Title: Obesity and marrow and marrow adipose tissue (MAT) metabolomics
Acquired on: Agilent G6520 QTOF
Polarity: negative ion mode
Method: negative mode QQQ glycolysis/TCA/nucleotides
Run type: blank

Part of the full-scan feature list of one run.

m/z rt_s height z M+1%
250.040 498 9.8e2 - -
335.904 498 7.2e2 - -
195.034 498 7.2e2 - -
269.245 498 5.5e2 - -
337.900 499 9.0e2 - -
388.134 501 1.1e3 - -
486.251 501 8.6e2 - -
472.246 501 6.6e2 - -
346.091 501 5.9e2 - -
517.272 502 5.6e2 - -
529.289 503 7.3e2 - -
461.264 504 7.8e2 - -
587.347 504 5.5e2 - -
317.091 505 8.9e2 - -
624.324 505 6.7e2 - -
194.986 505 5.7e2 - -
313.911 506 7.7e2 - -
311.907 506 7.6e2 - -
111.003 507 6.2e2 - -
198.956 508 7.1e2 - -
513.287 509 5.9e2 - -
317.097 510 7.6e2 - -
335.907 510 7.1e2 - -
270.905 510 7.0e2 - -
225.076 510 6.3e2 - -
111.001 510 6.2e2 - -
488.263 510 5.8e2 - -
328.023 510 5.4e2 - -
241.217 511 1.1e3 - -
415.178 511 7.1e2 - -
314.905 512 1.2e3 - -
346.877 512 6.5e2 - -
235.923 512 5.9e2 - -
474.235 512 5.7e2 - -
502.258 512 5.5e2 - -
293.892 513 6.7e2 - -
291.101 513 6.5e2 - -
531.285 513 5.6e2 - -
297.030 514 1.0e3 - -
177.040 514 9.8e2 - -
332.922 514 7.9e2 - -
423.095 514 7.3e2 - -
259.924 514 6.6e2 - -
340.037 514 6.2e2 - -
318.068 515 7.6e2 - -
293.178 515 5.8e2 - -
272.884 516 9.4e2 - -
325.187 516 8.5e2 - -
370.869 516 6.7e2 - -
262.065 516 5.8e2 - -
517.282 516 5.7e2 - -
212.932 517 1.0e3 - -
472.244 517 7.4e2 - -
275.105 518 7.5e2 - -
311.910 519 9.9e2 - -
430.977 519 7.4e2 - -
500.258 520 5.8e2 - -
543.280 520 5.5e2 - -
314.908 521 1.1e3 - -
304.064 521 1.1e3 - -
119.020 522 1.0e3 - -
155.866 522 7.8e2 - -
330.087 522 6.9e2 - -
260.922 522 6.4e2 - -
488.272 522 5.9e2 - -
211.062 522 5.7e2 - -
176.979 522 5.6e2 - -
212.929 523 9.4e2 - -
503.270 523 7.2e2 - -
431.179 523 6.0e2 - -
199.171 523 5.5e2 - -
253.020 524 1.0e3 - -
317.094 524 8.8e2 - -
116.072 524 6.8e2 - -
265.150 525 1.0e3 - -
380.977 526 1.0e3 - -
152.884 526 5.8e2 - -
341.037 527 9.7e2 - -
624.321 527 7.2e2 - -
538.966 527 6.3e2 - -
311.171 528 1.1e3 - -
444.241 528 5.6e2 - -
272.887 529 1.1e3 - -
330.086 529 6.5e2 - -
434.976 530 6.0e2 - -
360.147 530 5.7e2 - -
421.225 531 7.9e2 - -
358.158 531 7.0e2 - -
377.090 531 5.6e2 - -
288.068 532 1.3e3 - -
489.283 532 8.9e2 - -
515.282 532 7.0e2 - -
389.123 533 1.3e3 - -
272.884 533 9.5e2 - -
177.040 533 8.0e2 - -
293.181 533 6.1e2 - -
360.139 533 5.9e2 - -
253.219 534 9.2e2 - -
116.966 534 8.3e2 - -
250.042 535 1.1e3 - -
431.181 535 5.5e2 - -
257.928 536 1.3e3 - -
290.911 536 1.1e3 - -
488.276 536 8.0e2 - -
172.841 536 5.8e2 - -
528.273 536 5.8e2 - -
263.056 537 1.1e3 - -
330.088 538 7.5e2 - -
275.055 539 8.7e2 - -
195.033 539 7.4e2 - -
444.233 539 7.2e2 - -
391.115 539 7.2e2 - -
515.285 539 6.9e2 - -
374.141 539 5.6e2 - -
337.901 540 7.0e2 - -
531.285 540 6.0e2 - -
359.105 540 5.9e2 - -
306.066 540 5.6e2 - -
290.070 541 8.6e2 - -
503.272 541 8.5e2 - -
415.180 541 8.3e2 - -
311.908 542 8.9e2 - -
394.975 542 6.1e2 - -
270.901 543 7.6e2 - -
423.092 543 5.5e2 - -
153.869 544 1.2e3 - -
253.017 544 8.7e2 - -
340.039 544 6.4e2 - -
116.963 544 5.9e2 - -
500.261 544 5.5e2 - -
461.274 545 1.1e3 - -
346.880 545 6.5e2 - -
304.064 546 1.1e3 - -
502.258 547 7.4e2 - -
661.375 547 6.0e2 - -
333.105 547 5.9e2 - -
317.094 548 1.0e3 - -
212.931 548 9.2e2 - -
413.118 548 6.8e2 - -
473.257 548 5.5e2 - -
543.286 549 6.4e2 - -
319.091 549 6.1e2 - -
370.873 549 5.5e2 - -
360.140 550 6.1e2 - -
280.986 551 9.9e2 - -
318.065 551 8.3e2 - -
253.217 551 7.3e2 - -
270.898 551 6.6e2 - -
250.041 552 1.2e3 - -
119.024 552 1.1e3 - -
489.277 552 1.1e3 - -
529.289 552 9.9e2 - -
513.288 552 7.1e2 - -
431.180 552 7.0e2 - -
250.037 553 1.1e3 - -
209.067 553 1.0e3 - -
330.976 553 1.0e3 - -
177.042 553 9.3e2 - -
275.107 553 6.4e2 - -
289.087 553 6.1e2 - -
262.070 553 5.6e2 - -
253.019 554 1.1e3 - -
155.866 554 7.4e2 - -
513.295 554 7.1e2 - -
290.070 554 6.6e2 - -
343.109 554 6.6e2 - -
346.094 556 8.7e2 - -
502.250 556 8.3e2 - -
372.137 557 8.8e2 - -
543.287 557 5.4e2 - -
313.913 558 6.8e2 - -
380.977 559 9.4e2 - -
270.903 559 7.1e2 - -
201.804 559 6.2e2 - -
92.928 560 1.1e3 - -
275.104 560 8.6e2 - -
275.057 560 8.4e2 - -
346.883 560 7.0e2 - -
488.260 560 7.0e2 - -
116.929 560 5.9e2 - -
624.319 560 5.6e2 - -
458.220 560 5.6e2 - -
276.936 560 5.6e2 - -
195.904 560 5.5e2 - -
304.067 561 1.1e3 - -
326.028 561 9.9e2 - -
290.076 561 7.5e2 - -
517.275 561 6.7e2 - -
136.933 561 5.8e2 - -
527.278 561 5.6e2 - -
311.910 562 9.8e2 - -
486.254 562 8.2e2 - -
337.897 562 6.8e2 - -
374.142 562 5.7e2 - -
474.234 562 5.5e2 - -
515.284 563 9.3e2 - -
358.156 563 5.4e2 - -
367.064 564 8.1e2 - -
663.347 564 5.5e2 - -
230.987 565 8.6e2 - -
263.059 566 8.8e2 - -
538.958 566 8.4e2 - -
430.978 566 8.2e2 - -
177.040 567 8.6e2 - -
180.991 568 9.0e2 - -
297.033 568 8.6e2 - -
500.257 568 6.6e2 - -
377.090 568 6.3e2 - -
501.264 569 1.0e3 - -
330.977 569 9.3e2 - -
502.258 569 8.8e2 - -
318.067 569 8.2e2 - -
253.014 569 8.1e2 - -
150.887 569 6.9e2 - -
116.967 569 6.0e2 - -
270.903 570 8.9e2 - -
259.926 570 6.5e2 - -
505.277 570 6.0e2 - -
391.118 570 5.6e2 - -
269.249 571 9.0e2 - -
119.024 571 7.6e2 - -
444.242 571 7.1e2 - -
635.353 571 5.9e2 - -
461.270 572 1.1e3 - -
259.922 572 6.4e2 - -
313.914 572 6.4e2 - -
501.270 573 8.3e2 - -
348.093 573 5.6e2 - -
311.172 574 9.8e2 - -
330.089 574 7.0e2 - -
246.058 574 5.6e2 - -
622.326 575 1.3e3 - -
314.908 575 1.0e3 - -
503.267 575 7.5e2 - -
624.323 575 5.7e2 - -
333.113 575 5.7e2 - -
338.897 575 5.6e2 - -
241.219 576 1.2e3 - -
94.926 576 8.1e2 - -
325.181 576 7.3e2 - -
413.117 576 7.0e2 - -
419.211 576 6.2e2 - -
262.061 576 5.5e2 - -
297.030 577 7.2e2 - -
396.869 577 7.0e2 - -
328.019 577 5.9e2 - -
332.103 577 5.5e2 - -
450.111 577 5.4e2 - -
346.879 578 8.3e2 - -
290.070 578 6.2e2 - -
389.019 578 5.7e2 - -
517.279 579 6.9e2 - -
291.100 579 6.7e2 - -
177.043 580 7.1e2 - -
505.273 580 6.2e2 - -
359.105 580 6.0e2 - -
471.253 581 5.8e2 - -
370.871 581 5.7e2 - -
529.289 583 1.1e3 - -
263.055 583 8.3e2 - -
472.249 584 9.2e2 - -
119.020 584 9.1e2 - -
195.035 584 8.7e2 - -
290.074 584 6.4e2 - -
444.236 584 6.2e2 - -
458.223 584 5.8e2 - -
155.866 585 8.1e2 - -
377.088 586 5.6e2 - -
317.094 587 1.2e3 - -
318.066 587 1.1e3 - -
177.041 587 1.0e3 - -
530.295 587 5.7e2 - -
325.187 587 5.7e2 - -
326.021 588 1.1e3 - -
502.250 588 1.0e3 - -
198.956 588 7.1e2 - -
501.263 589 9.8e2 - -
488.272 589 9.1e2 - -
152.884 589 7.1e2 - -
360.143 589 6.1e2 - -
290.906 590 8.2e2 - -
367.067 590 7.8e2 - -
463.263 590 5.4e2 - -
119.026 591 8.5e2 - -
423.092 591 6.1e2 - -
516.284 591 5.9e2 - -
461.266 592 1.2e3 - -
180.994 592 6.9e2 - -
430.979 592 5.7e2 - -
281.248 593 9.2e2 - -
270.901 593 7.6e2 - -
259.924 594 5.5e2 - -
253.019 595 1.0e3 - -
272.886 595 8.3e2 - -
527.279 595 8.0e2 - -
290.072 596 6.7e2 - -
419.211 596 5.8e2 - -
727.363 596 5.6e2 - -
257.928 598 9.9e2 - -
289.098 599 7.3e2 - -
431.184 599 6.1e2 - -
94.926 599 6.0e2 - -
423.099 599 5.4e2 - -
253.221 600 7.8e2 - -
396.865 600 7.0e2 - -
346.881 600 5.8e2 - -
332.917 600 5.6e2 - -
119.025 601 8.3e2 - -
531.293 602 7.4e2 - -
326.027 603 1.1e3 - -
502.262 603 1.0e3 - -
515.280 603 9.5e2 - -
315.117 603 5.7e2 - -
277.052 603 5.5e2 - -
263.056 604 8.4e2 - -
265.147 604 6.4e2 - -
358.157 604 5.7e2 - -
346.094 605 8.5e2 - -
281.250 606 1.3e3 - -
543.279 606 7.1e2 - -
380.982 606 7.1e2 - -
289.093 606 6.1e2 - -
501.265 607 1.1e3 - -
314.908 607 1.1e3 - -
297.031 607 6.8e2 - -
489.283 608 1.1e3 - -
421.227 608 6.0e2 - -
313.911 609 7.0e2 - -
463.266 609 5.8e2 - -
251.030 609 5.6e2 - -
341.037 610 1.1e3 - -
458.224 610 6.1e2 - -
513.293 611 8.7e2 - -
390.130 612 9.9e2 - -
365.893 612 5.5e2 - -
431.178 613 9.5e2 - -
335.903 613 8.4e2 - -
257.930 613 8.0e2 - -
502.257 614 9.6e2 - -
290.072 614 7.4e2 - -
340.037 614 5.7e2 - -
473.259 614 5.6e2 - -
253.217 615 6.5e2 - -
333.105 615 5.7e2 - -
367.062 616 8.4e2 - -
474.239 616 7.2e2 - -
517.276 616 7.0e2 - -
462.268 616 5.8e2 - -
486.254 617 1.2e3 - -
269.248 617 6.8e2 - -
241.216 618 1.0e3 - -
119.023 618 7.9e2 - -
132.869 618 6.7e2 - -
195.034 618 6.4e2 - -
473.266 618 6.1e2 - -
330.925 619 1.0e3 - -
516.278 619 6.0e2 - -
330.977 620 8.7e2 - -
390.132 620 7.4e2 - -
445.225 620 7.3e2 - -
311.168 620 6.4e2 - -
531.284 620 6.3e2 1 56
753.379 620 5.6e2 - -
270.900 621 9.6e2 - -
431.175 621 6.5e2 - -
446.234 621 5.8e2 - -
235.924 621 5.6e2 - -
504.273 622 5.5e2 - -
275.054 623 6.5e2 - -
174.840 623 5.9e2 - -
417.181 623 5.5e2 - -
250.040 624 9.9e2 - -
527.274 624 5.5e2 - -
311.909 625 8.2e2 - -
313.908 626 6.7e2 - -
358.157 626 6.0e2 - -
211.935 627 7.0e2 - -
391.123 627 6.0e2 - -
289.096 628 6.9e2 - -
195.034 631 6.7e2 - -
531.289 631 6.7e2 - -
209.066 633 6.9e2 - -
360.142 633 6.7e2 - -
193.055 634 1.0e3 - -
290.071 634 7.8e2 - -
365.889 634 5.9e2 - -
543.277 635 7.2e2 - -
374.144 635 6.5e2 - -
119.027 635 6.2e2 - -
297.031 635 6.0e2 - -
241.219 636 9.4e2 - -
346.877 636 8.1e2 - -
367.070 636 7.7e2 - -
416.148 636 6.1e2 - -
699.354 636 5.6e2 - -
460.227 636 5.4e2 - -
390.129 637 9.6e2 - -
275.056 637 7.7e2 - -
289.087 637 5.8e2 - -
311.169 638 5.7e2 - -
